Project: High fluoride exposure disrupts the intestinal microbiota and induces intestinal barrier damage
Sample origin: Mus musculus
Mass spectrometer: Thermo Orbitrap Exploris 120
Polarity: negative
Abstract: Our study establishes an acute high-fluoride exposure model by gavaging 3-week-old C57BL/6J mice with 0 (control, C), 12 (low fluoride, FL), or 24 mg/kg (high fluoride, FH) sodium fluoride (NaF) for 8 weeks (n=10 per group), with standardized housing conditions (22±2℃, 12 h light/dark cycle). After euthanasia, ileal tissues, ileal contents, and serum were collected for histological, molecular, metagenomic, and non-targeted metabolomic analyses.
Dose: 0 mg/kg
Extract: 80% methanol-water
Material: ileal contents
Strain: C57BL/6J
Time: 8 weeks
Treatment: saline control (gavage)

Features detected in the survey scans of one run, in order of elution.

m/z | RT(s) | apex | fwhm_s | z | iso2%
436.066 | 362 | 5.0e5 | 2 | 1 | 75
502.272 | 363 | 1.3e6 | 2 | 1 | 34
193.815 | 363 | 8.9e5 | 22 | - | -
348.253 | 363 | 7.5e5 | 2 | 1 | -
612.226 | 363 | 6.5e5 | 2 | 1 | 38
593.368 | 363 | 6.2e5 | 2 | 1 | -
277.770 | 363 | 5.5e5 | 17 | - | -
566.221 | 363 | 4.6e6 | 2 | 1 | 12
584.231 | 363 | 9.1e5 | 2 | 1 | 15
534.283 | 363 | 8.4e5 | 2 | 1 | -
382.241 | 363 | 5.0e5 | 2 | - | -
98.939 | 363 | 4.1e6 | 4 | - | -
342.264 | 363 | 1.3e6 | 3 | 1 | -
585.197 | 363 | 9.7e5 | 15 | 1 | 36
347.170 | 364 | 3.0e6 | 2 | 1 | 8
440.255 | 364 | 1.5e6 | 4 | 1 | 38
200.858 | 364 | 1.4e6 | 30 | - | -
909.599 | 364 | 1.2e6 | 2 | 1 | 22
447.249 | 364 | 5.5e5 | 3 | 1 | -
337.142 | 364 | 5.4e5 | 2 | - | -
478.272 | 364 | 2.9e6 | 2 | 1 | 26
420.230 | 364 | 2.7e6 | 3 | 1 | 35
885.598 | 364 | 2.0e6 | 2 | 1 | 20
560.231 | 364 | 1.6e6 | 2 | 1 | 12
510.283 | 364 | 1.6e6 | 3 | 1 | -
588.226 | 364 | 1.1e6 | 2 | 1 | -
847.583 | 364 | 1.1e6 | 2 | 1 | 13
827.557 | 364 | 8.0e5 | 2 | 1 | -
250.144 | 364 | 7.5e5 | 2 | - | -
540.226 | 364 | 5.4e5 | 2 | - | -
565.121 | 364 | 4.9e5 | 2 | 1 | 72
401.090 | 364 | 4.9e5 | 3 | 1 | -
409.306 | 364 | 4.0e6 | 3 | 1 | 5
509.232 | 364 | 2.0e6 | 3 | 1 | 15
823.582 | 364 | 8.6e5 | 2 | 1 | -
561.195 | 364 | 5.7e5 | 3 | 1 | 30
785.568 | 364 | 5.4e5 | 1 | 1 | -
445.283 | 365 | 7.9e5 | 3 | 1 | 30
295.227 | 365 | 3.1e6 | 2 | 1 | -
416.256 | 365 | 1.4e6 | 3 | 1 | 34
